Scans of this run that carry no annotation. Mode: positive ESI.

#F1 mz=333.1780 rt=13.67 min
290.188 = 999 / 204.081 = 839 / 248.140 = 759 / 119.085 = 719 / 177.096 = 719 / 250.972 = 719 / 298.260 = 719

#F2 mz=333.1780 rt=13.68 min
304.216 = 999 / 219.993 = 863 / 224.155 = 728 / 298.267 = 423 / 123.079 = 406 / 147.120 = 339 / 81.031 = 305 / 260.055 = 305

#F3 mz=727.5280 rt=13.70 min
727.522 = 999 / 686.426 = 260 / 684.539 = 218 / 285.048 = 197 / 431.079 = 197 / 430.088 = 183 / 506.122 = 183 / 355.209 = 155 /
227.204 = 148 / 282.043 = 148

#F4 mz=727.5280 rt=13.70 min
727.530 = 999 / 565.497 = 65 / 683.373 = 65 / 532.251 = 55 / 601.935 = 55 / 417.008 = 45 / 687.461 = 43 / 431.093 = 41 /
415.030 = 39 / 506.115 = 39

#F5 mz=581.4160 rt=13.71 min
231.196 = 999 / 299.251 = 902 / 97.061 = 806 / 554.343 = 677 / 124.032 = 645 / 327.197 = 645 / 397.268 = 645 / 519.495 = 645 /
417.201 = 580

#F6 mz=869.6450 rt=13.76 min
869.652 = 999 / 667.320 = 82 / 699.513 = 67 / 489.385 = 58 / 89.059 = 55 / 408.375 = 53 / 596.300 = 53

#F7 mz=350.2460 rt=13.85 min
226.081 = 999 / 350.245 = 953 / 207.103 = 651 / 209.118 = 627 / 163.035 = 604 / 205.120 = 604 / 221.121 = 604 / 279.100 = 558 /
207.125 = 488 / 177.169 = 465

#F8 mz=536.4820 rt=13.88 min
264.272 = 999 / 252.268 = 373 / 265.283 = 164 / 252.283 = 137 / 518.489 = 112 / 253.268 = 94 / 281.046 = 79 / 479.401 = 79 /
536.476 = 79 / 133.090 = 67

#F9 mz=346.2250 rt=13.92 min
329.136 = 999 / 286.161 = 494 / 109.009 = 309 / 197.120 = 257 / 85.103 = 206 / 215.105 = 196

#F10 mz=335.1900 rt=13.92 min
86.103 = 999 / 81.067 = 861 / 189.001 = 861 / 213.114 = 655 / 318.140 = 655 / 289.116 = 620

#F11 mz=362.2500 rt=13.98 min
134.082 = 999 / 263.126 = 555 / 307.217 = 466 / 191.098 = 422 / 79.058 = 400 / 81.071 = 400 / 187.146 = 400 / 204.088 = 400

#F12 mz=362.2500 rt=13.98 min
193.095 = 999 / 230.213 = 703 / 335.158 = 666 / 162.020 = 463 / 179.036 = 426 / 303.272 = 426 / 251.050 = 370 / 306.230 = 370 /
209.122 = 333

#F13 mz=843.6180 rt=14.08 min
843.611 = 999 / 216.144 = 143 / 209.195 = 88 / 215.138 = 73 / 279.193 = 58 / 391.324 = 58 / 560.413 = 58 / 688.406 = 55 /
658.534 = 53

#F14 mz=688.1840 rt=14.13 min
223.070 = 999 / 431.082 = 829 / 430.095 = 659 / 268.998 = 500 / 342.017 = 478 / 283.049 = 446 / 358.063 = 436 / 596.454 = 308 /
303.316 = 298 / 284.059 = 276

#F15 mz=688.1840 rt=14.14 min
431.093 = 999 / 432.086 = 429 / 370.136 = 323 / 297.102 = 270 / 357.070 = 265 / 342.011 = 261 / 433.093 = 256 / 356.065 = 252 /
283.078 = 248 / 430.090 = 217

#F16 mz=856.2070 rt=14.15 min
856.210 = 999 / 508.110 = 47 / 278.329 = 42 / 356.073 = 42 / 852.876 = 40 / 253.016 = 34 / 442.230 = 34 / 814.942 = 34

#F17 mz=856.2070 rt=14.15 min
856.215 = 999 / 616.478 = 53 / 197.872 = 51 / 755.603 = 50 / 357.057 = 35 / 448.120 = 33 / 852.271 = 31 / 623.530 = 30 /
373.102 = 22 / 175.121 = 20

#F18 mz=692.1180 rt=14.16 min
219.229 = 999 / 525.204 = 500 / 525.963 = 483 / 463.342 = 416 / 664.434 = 416 / 472.406 = 350 / 626.115 = 316 / 464.363 = 300

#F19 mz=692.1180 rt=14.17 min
692.115 = 999 / 636.438 = 522 / 549.351 = 453 / 125.103 = 344 / 207.039 = 344 / 651.619 = 316 / 202.173 = 302 / 652.432 = 289 /
464.357 = 247 / 679.415 = 247

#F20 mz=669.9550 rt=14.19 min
629.602 = 999 / 293.142 = 899 / 408.241 = 599 / 580.471 = 574 / 156.138 = 525 / 402.984 = 525 / 572.477 = 525 / 558.386 = 474

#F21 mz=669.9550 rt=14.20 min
491.096 = 999 / 588.964 = 914 / 383.279 = 657 / 161.133 = 543 / 355.198 = 543 / 269.996 = 514 / 355.224 = 514 / 612.483 = 514 /
643.926 = 514

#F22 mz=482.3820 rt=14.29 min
441.298 = 999 / 441.312 = 416 / 133.086 = 352 / 442.296 = 308 / 442.307 = 185 / 89.059 = 151 / 133.093 = 138 / 89.065 = 116 /
424.225 = 77 / 283.180 = 72

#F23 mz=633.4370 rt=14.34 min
633.432 = 999 / 557.442 = 531 / 319.150 = 497 / 124.088 = 394 / 355.325 = 360 / 465.263 = 308 / 484.412 = 308

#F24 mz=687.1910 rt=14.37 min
431.089 = 999 / 432.087 = 582 / 430.096 = 380 / 343.020 = 306 / 341.023 = 294 / 221.082 = 221 / 207.033 = 200 / 225.065 = 198 /
356.070 = 177 / 344.013 = 166

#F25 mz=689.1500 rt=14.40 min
689.142 = 999 / 431.290 = 495 / 356.074 = 438 / 346.010 = 410 / 361.074 = 381 / 343.016 = 343 / 630.511 = 267 / 358.075 = 258 /
484.654 = 248 / 575.503 = 229

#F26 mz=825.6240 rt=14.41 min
825.616 = 999 / 214.143 = 897 / 700.488 = 841 / 468.334 = 308 / 778.941 = 252

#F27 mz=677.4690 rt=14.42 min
677.462 = 999 / 507.849 = 419 / 357.160 = 371 / 374.248 = 311 / 133.084 = 299 / 375.233 = 287 / 261.221 = 239 / 269.252 = 239 /
574.959 = 239 / 461.355 = 215

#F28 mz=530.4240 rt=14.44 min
189.131 = 999 / 223.024 = 880 / 313.205 = 785 / 195.084 = 690 / 295.185 = 595 / 503.285 = 500 / 227.060 = 476 / 277.164 = 476 /
305.099 = 476

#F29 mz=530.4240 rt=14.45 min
362.836 = 999 / 457.216 = 773 / 229.203 = 644 / 494.182 = 580

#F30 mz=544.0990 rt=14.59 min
262.163 = 999 / 105.070 = 660 / 313.232 = 539 / 457.060 = 480 / 89.053 = 440 / 193.160 = 400 / 504.085 = 400 / 385.956 = 380 /
457.197 = 380 / 273.145 = 360

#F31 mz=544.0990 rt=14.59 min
284.051 = 999 / 502.199 = 950 / 463.206 = 853 / 499.304 = 804 / 129.058 = 536 / 516.296 = 512 / 392.245 = 439

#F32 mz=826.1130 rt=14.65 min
826.113 = 999 / 785.070 = 101 / 563.219 = 98 / 821.901 = 90 / 489.303 = 64 / 817.594 = 61 / 547.396 = 58 / 785.975 = 58 /
647.100 = 52 / 765.602 = 52

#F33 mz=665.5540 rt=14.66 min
552.355 = 999 / 396.945 = 364 / 623.325 = 364 / 627.571 = 312 / 435.463 = 281 / 496.185 = 271 / 583.011 = 260 / 313.106 = 239 /
307.194 = 198 / 553.331 = 198

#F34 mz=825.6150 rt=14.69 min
825.619 = 999 / 421.502 = 86 / 768.585 = 64 / 674.655 = 59 / 378.022 = 56 / 383.221 = 54 / 259.094 = 52 / 742.166 = 44 /
744.952 = 44

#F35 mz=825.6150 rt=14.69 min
825.605 = 999 / 680.429 = 336 / 531.180 = 162 / 589.936 = 138 / 541.414 = 109 / 247.205 = 97 / 305.143 = 93 / 556.844 = 89 /
773.674 = 89 / 504.993 = 81

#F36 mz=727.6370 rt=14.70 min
276.197 = 999 / 727.640 = 254 / 374.298 = 214 / 262.173 = 193 / 375.307 = 164 / 277.204 = 140 / 432.357 = 134 / 161.128 = 113 /
262.193 = 113 / 519.707 = 113

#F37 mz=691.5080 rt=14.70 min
691.510 = 999 / 663.441 = 125 / 629.539 = 59 / 457.947 = 55 / 161.032 = 53 / 531.381 = 53 / 311.129 = 43 / 353.230 = 43 /
231.093 = 41 / 650.110 = 41

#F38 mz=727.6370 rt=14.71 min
262.178 = 999 / 374.306 = 668 / 262.190 = 563 / 164.077 = 308 / 263.178 = 247 / 374.293 = 236 / 686.448 = 212 / 276.200 = 169 /
375.308 = 162 / 276.185 = 146

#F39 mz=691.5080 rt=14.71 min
691.513 = 999 / 560.030 = 80 / 594.755 = 68 / 435.259 = 57 / 464.297 = 49 / 650.925 = 46 / 523.462 = 44 / 546.465 = 44 /
255.222 = 42 / 287.093 = 42

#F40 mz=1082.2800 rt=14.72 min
1082.265 = 999 / 597.861 = 120 / 720.528 = 68 / 512.925 = 55

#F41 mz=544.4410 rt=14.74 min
281.963 = 999 / 500.294 = 726 / 504.130 = 666 / 216.188 = 605 / 516.265 = 605 / 290.250 = 575 / 436.149 = 575 / 319.201 = 545 /
534.213 = 545

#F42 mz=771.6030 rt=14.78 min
771.610 = 999 / 712.640 = 98 / 726.486 = 70 / 546.347 = 67 / 690.941 = 61 / 319.062 = 55 / 502.990 = 55 / 730.482 = 55 /
730.939 = 55

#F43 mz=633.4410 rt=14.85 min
165.096 = 999 / 369.295 = 337 / 597.422 = 325 / 548.481 = 312 / 125.129 = 300 / 371.169 = 262 / 621.534 = 262 / 287.162 = 250 /
504.447 = 237

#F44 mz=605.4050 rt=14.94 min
353.023 = 999 / 240.154 = 957 / 416.283 = 500 / 447.234 = 395 / 438.221 = 375

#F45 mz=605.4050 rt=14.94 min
293.120 = 999 / 534.507 = 799 / 235.121 = 759 / 255.039 = 759

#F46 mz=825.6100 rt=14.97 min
825.609 = 999 / 639.412 = 237 / 215.145 = 123 / 651.444 = 104 / 794.884 = 95 / 351.218 = 90 / 311.287 = 85 / 396.902 = 85 /
739.490 = 85

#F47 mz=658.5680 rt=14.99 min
658.574 = 999 / 441.275 = 84 / 491.273 = 47 / 133.090 = 41 / 177.103 = 41 / 267.019 = 41 / 591.452 = 39 / 403.959 = 37 /
125.906 = 35 / 189.020 = 35

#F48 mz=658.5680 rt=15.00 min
402.347 = 999 / 133.090 = 689 / 528.621 = 672 / 405.134 = 413 / 612.489 = 413 / 203.170 = 362 / 577.934 = 362 / 89.062 = 344 /
219.116 = 344 / 459.273 = 344

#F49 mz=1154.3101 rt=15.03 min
779.928 = 999 / 1137.822 = 823 / 280.904 = 705 / 369.023 = 617 / 889.663 = 588 / 987.113 = 588 / 356.065 = 529 / 1146.397 = 529

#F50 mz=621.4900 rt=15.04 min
172.099 = 999 / 307.081 = 580 / 228.898 = 500 / 238.133 = 500 / 249.074 = 500 / 304.225 = 460 / 535.847 = 460 / 217.084 = 420 /
295.090 = 420 / 134.089 = 400

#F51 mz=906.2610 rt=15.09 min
429.098 = 999 / 355.072 = 632 / 906.253 = 221 / 430.089 = 204 / 503.110 = 190 / 807.917 = 144 / 281.044 = 110 / 505.097 = 105 /
503.134 = 93 / 865.577 = 93

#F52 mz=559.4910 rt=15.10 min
559.495 = 999 / 223.877 = 480 / 83.082 = 457 / 543.194 = 435 / 215.136 = 412 / 531.436 = 412

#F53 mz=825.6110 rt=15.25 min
825.623 = 999 / 758.514 = 50 / 681.475 = 36 / 445.969 = 30 / 101.100 = 27

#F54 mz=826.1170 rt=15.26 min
826.125 = 999 / 422.013 = 109 / 804.931 = 73 / 742.534 = 71 / 679.618 = 68 / 437.255 = 58 / 796.099 = 58 / 337.759 = 51 /
525.341 = 45

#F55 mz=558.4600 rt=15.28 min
259.143 = 999 / 558.463 = 625 / 519.028 = 500 / 556.403 = 352 / 279.097 = 338 / 447.173 = 323 / 343.013 = 308 / 207.044 = 279 /
195.002 = 264

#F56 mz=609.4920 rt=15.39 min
123.033 = 999 / 247.041 = 768 / 238.029 = 730 / 416.949 = 730 / 442.119 = 691

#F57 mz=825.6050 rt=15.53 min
825.604 = 999 / 418.985 = 154 / 811.460 = 113 / 207.043 = 103 / 809.704 = 103

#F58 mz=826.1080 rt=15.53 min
826.117 = 999 / 805.638 = 59 / 702.000 = 54 / 741.523 = 52 / 742.509 = 48 / 556.067 = 45

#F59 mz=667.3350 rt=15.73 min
559.021 = 999 / 597.366 = 999 / 626.963 = 849 / 73.032 = 624 / 371.071 = 624 / 243.945 = 475 / 311.299 = 475 / 447.243 = 475 /
541.977 = 450

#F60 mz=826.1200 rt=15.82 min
826.117 = 999 / 786.474 = 148 / 785.023 = 133 / 528.724 = 81 / 714.173 = 63 / 745.903 = 60 / 287.056 = 58

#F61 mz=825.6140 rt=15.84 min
825.620 = 999 / 715.289 = 256 / 655.823 = 147 / 657.295 = 95 / 547.385 = 72 / 369.367 = 68 / 373.002 = 68 / 393.178 = 68 /
490.166 = 68 / 679.449 = 65

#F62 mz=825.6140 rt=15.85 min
825.611 = 999 / 521.323 = 145 / 804.212 = 126 / 316.073 = 107 / 490.320 = 107 / 258.077 = 99 / 395.101 = 80 / 556.015 = 80 /
547.471 = 76 / 253.278 = 73

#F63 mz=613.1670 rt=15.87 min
357.069 = 999 / 356.074 = 642 / 358.069 = 525 / 281.050 = 319 / 221.082 = 220 / 403.978 = 162 / 223.086 = 158 / 358.050 = 142 /
221.091 = 137 / 222.097 = 130

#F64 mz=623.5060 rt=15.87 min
293.031 = 999 / 425.950 = 888 / 431.141 = 888 / 320.187 = 814 / 275.086 = 777 / 578.302 = 666

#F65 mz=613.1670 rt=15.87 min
357.072 = 999 / 358.086 = 300 / 358.069 = 292 / 356.076 = 220 / 355.074 = 189 / 222.088 = 162 / 224.086 = 132 / 359.078 = 115 /
221.083 = 111 / 417.030 = 111

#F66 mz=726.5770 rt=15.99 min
685.434 = 999 / 686.449 = 363 / 686.422 = 261 / 685.464 = 188 / 183.972 = 96 / 605.830 = 95 / 554.945 = 45 / 687.444 = 41

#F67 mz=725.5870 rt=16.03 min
685.437 = 999 / 311.294 = 109 / 685.486 = 47 / 479.834 = 44 / 358.307 = 42 / 261.105 = 41 / 343.218 = 41

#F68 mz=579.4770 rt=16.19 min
433.140 = 999 / 301.095 = 721 / 301.077 = 680 / 554.911 = 458 / 245.108 = 402 / 175.007 = 389 / 544.394 = 333 / 296.294 = 319 /
277.101 = 291 / 326.228 = 278

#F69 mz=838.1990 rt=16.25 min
838.189 = 999 / 792.263 = 90 / 360.063 = 77 / 358.075 = 62 / 493.336 = 56

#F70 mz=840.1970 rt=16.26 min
840.206 = 999 / 755.325 = 253 / 115.073 = 196 / 657.518 = 179 / 826.168 = 118 / 668.409 = 96 / 665.431 = 79 / 783.696 = 79

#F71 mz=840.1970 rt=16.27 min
840.191 = 999 / 784.490 = 78 / 288.160 = 50 / 613.480 = 44 / 569.443 = 42 / 107.963 = 40 / 232.038 = 40 / 123.938 = 38 /
287.028 = 38 / 490.659 = 36

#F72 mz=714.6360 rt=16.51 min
714.633 = 999 / 473.345 = 163 / 487.243 = 160 / 362.933 = 66 / 438.382 = 66 / 404.972 = 63 / 226.950 = 60 / 367.133 = 60

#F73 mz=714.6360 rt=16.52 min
714.641 = 999 / 599.494 = 79 / 533.310 = 59 / 223.881 = 57 / 703.053 = 54

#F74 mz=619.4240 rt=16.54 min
226.954 = 999 / 288.920 = 185 / 226.972 = 164 / 242.924 = 95 / 210.984 = 81 / 280.893 = 81 / 414.940 = 65 / 227.959 = 62 /
158.970 = 56 / 296.860 = 49

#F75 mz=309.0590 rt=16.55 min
210.007 = 999 / 268.060 = 829 / 186.898 = 812 / 227.034 = 767 / 211.010 = 588 / 268.073 = 392 / 210.997 = 360 / 186.015 = 352 /
185.906 = 284 / 210.020 = 248

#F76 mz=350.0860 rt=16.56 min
268.062 = 999 / 227.038 = 111 / 251.043 = 61 / 210.009 = 60 / 269.066 = 54 / 211.002 = 41

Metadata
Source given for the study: cover crops
Preparation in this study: Root exudates analyzed by UPLC coupled to Xevo G2-XS Q-TOF mass spectrometer in fast DDA mode.
Run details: material: root exudate
Title: CoverCrop RootExudates LCMS/MS DDA
Keywords: cover crops
